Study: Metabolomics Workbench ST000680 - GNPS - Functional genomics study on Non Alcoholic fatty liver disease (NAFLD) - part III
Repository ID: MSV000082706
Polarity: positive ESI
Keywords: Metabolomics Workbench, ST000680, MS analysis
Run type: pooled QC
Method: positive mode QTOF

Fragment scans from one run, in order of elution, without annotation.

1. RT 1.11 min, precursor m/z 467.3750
strong (>30%): 403.3581 407.1512 413.3369 413.3554 431.3477 431.3684 449.3501
medium (5-30%): 59.0615 71.0641 319.2568 389.3489 395.3198 407.2737 449.3858

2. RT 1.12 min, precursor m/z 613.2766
strong (>30%): 335.1236
medium (5-30%): 301.1398 596.1747 613.2794
weak (<5%): 279.1111 335.2449 553.2070 596.1480

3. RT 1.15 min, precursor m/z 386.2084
strong (>30%): 215.1447 313.1175 369.1901 369.2131 386.2137
medium (5-30%): 119.0841 159.0848 173.1297 201.1255 219.1386 266.1538 333.2841 351.2782 369.2962

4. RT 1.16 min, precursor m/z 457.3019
strong (>30%): 457.2955
medium (5-30%): 59.0627 161.1305
weak (<5%): 59.0796 119.0837 133.1027 156.1416 301.1310 337.1944 337.2151 397.2168 399.2562 404.3457 439.3540

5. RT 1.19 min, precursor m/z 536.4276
strong (>30%): 393.0869 449.1418 483.3771 501.3936 519.2292 519.4003
medium (5-30%): 105.0717 223.1658 277.2125 279.1256 279.2277 281.0499 405.2990 465.3652

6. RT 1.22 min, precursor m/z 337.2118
strong (>30%): 59.0625 337.2110
medium (5-30%): 133.0698 279.0943
weak (<5%): 119.0908 159.1193 187.1123

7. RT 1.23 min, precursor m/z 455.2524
strong (>30%): 59.0629 455.2533
medium (5-30%): 401.3451 419.3596 437.3559
weak (<5%): 119.0845 119.0896 133.0667 335.1445 384.3336 391.3618 395.3583 419.2908

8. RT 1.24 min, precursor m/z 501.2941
strong (>30%): 501.2950
medium (5-30%): 59.0617
weak (<5%): 104.1078 119.0862 159.1170 361.2625 460.2748 466.3554

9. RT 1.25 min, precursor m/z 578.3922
strong (>30%): 520.3376
medium (5-30%): 184.0722 502.3265 578.3907

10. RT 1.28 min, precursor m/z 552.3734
strong (>30%): 494.3210
medium (5-30%): 184.0714 476.3104 535.4006 552.3678
weak (<5%): 104.1064 517.3838

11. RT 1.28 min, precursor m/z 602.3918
strong (>30%): 544.3397
medium (5-30%): 184.0725 526.3245 602.3929
weak (<5%): 104.1069

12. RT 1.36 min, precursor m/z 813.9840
strong (>30%): 542.3177 566.3181 813.9832
medium (5-30%): 104.1084 146.9807 483.2345 483.2532 507.2462
weak (<5%): 519.3132 520.3208 521.3400

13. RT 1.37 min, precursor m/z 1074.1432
strong (>30%): 542.3268 1061.6423 1074.1555
medium (5-30%): 520.3282 521.3356 543.3338 558.3149 566.3219 567.3197 1014.5281 1061.6902 1062.6184 1062.6742
weak (<5%): 544.3434

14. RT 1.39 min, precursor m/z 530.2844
strong (>30%): 245.2294 279.2318 281.2470 317.2688 389.2610 389.2789 471.2538 518.3232
medium (5-30%): 146.9826 459.2427 471.2308 483.2356 495.4188 513.4119

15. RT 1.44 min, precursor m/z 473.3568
strong (>30%): 59.0625
medium (5-30%): 301.1477 392.3684 396.3527 438.3625 456.2418 456.3792
weak (<5%): 414.2744 455.3429

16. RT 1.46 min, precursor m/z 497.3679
strong (>30%): 184.0731 185.0759
medium (5-30%): 479.3306
weak (<5%): 86.0971 124.9996

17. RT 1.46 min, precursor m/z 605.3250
strong (>30%): 547.3602 605.3221
medium (5-30%): 184.0738 545.3112 546.3548
weak (<5%): 59.0643 317.1849 377.1972 520.3508 529.3502

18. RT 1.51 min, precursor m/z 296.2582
strong (>30%): 149.0227
medium (5-30%): 205.0855 279.1597 296.2570
weak (<5%): 121.0294

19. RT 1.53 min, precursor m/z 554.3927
strong (>30%): 496.3384
medium (5-30%): 184.0727 478.3263 554.3903
weak (<5%): 104.1069

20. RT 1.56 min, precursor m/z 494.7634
strong (>30%): 184.0685 476.3586 476.3940 478.3398
medium (5-30%): 458.3902 459.3320

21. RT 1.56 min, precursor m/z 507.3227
strong (>30%): 459.2492 496.3384 507.3289
medium (5-30%): 104.1060 184.0712 313.2720 342.1792 478.3326
weak (<5%): 462.2880 490.2263

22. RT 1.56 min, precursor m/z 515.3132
strong (>30%): 515.3123
medium (5-30%): 104.1073 478.3275
weak (<5%): 162.9463 240.0980 286.9448 313.2714 359.1797 419.1777 431.1851 475.2146 476.7743 485.7772 513.6689

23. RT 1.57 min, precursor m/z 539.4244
strong (>30%): 503.4138 521.4171
medium (5-30%): 263.2381 379.2971 391.3610 467.3867 479.2741 504.4069 522.4107 522.4354 539.4271
weak (<5%): 319.2734 379.2749 485.4117

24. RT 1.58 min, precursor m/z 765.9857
strong (>30%): 518.3209 765.9882
medium (5-30%): 459.2475

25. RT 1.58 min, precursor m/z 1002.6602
strong (>30%): 1002.6581
medium (5-30%): 496.3394 991.6705
weak (<5%): 104.1075 184.0745 459.2484 478.3258 510.3526 518.3172 534.2956 754.9909 992.6807

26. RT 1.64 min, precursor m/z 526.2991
strong (>30%): 518.3214 526.3019
medium (5-30%): 104.1074 459.2495 475.2057 491.3752 508.3649 509.3991
weak (<5%): 184.0747 186.0802 262.0835 419.1898 483.2635 485.2860

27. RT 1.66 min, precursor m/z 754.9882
strong (>30%): 496.3405 518.3226 754.9922
medium (5-30%): 184.0715 459.2459 478.3245
weak (<5%): 104.1072

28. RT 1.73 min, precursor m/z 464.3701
strong (>30%): 223.1683 429.3370 447.3505 464.3716
medium (5-30%): 121.1027 149.0946 163.1492 187.1472 187.1563 205.1570 383.3358 387.3238 401.3473 411.3257

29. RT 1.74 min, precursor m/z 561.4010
strong (>30%): 561.4068
medium (5-30%): 502.2458
weak (<5%): 59.0635 104.1073 501.2363 505.2870 531.3349 543.4113

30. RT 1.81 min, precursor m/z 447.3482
strong (>30%): 447.3495
medium (5-30%): 59.0669 327.2152 429.3469
weak (<5%): 401.3507
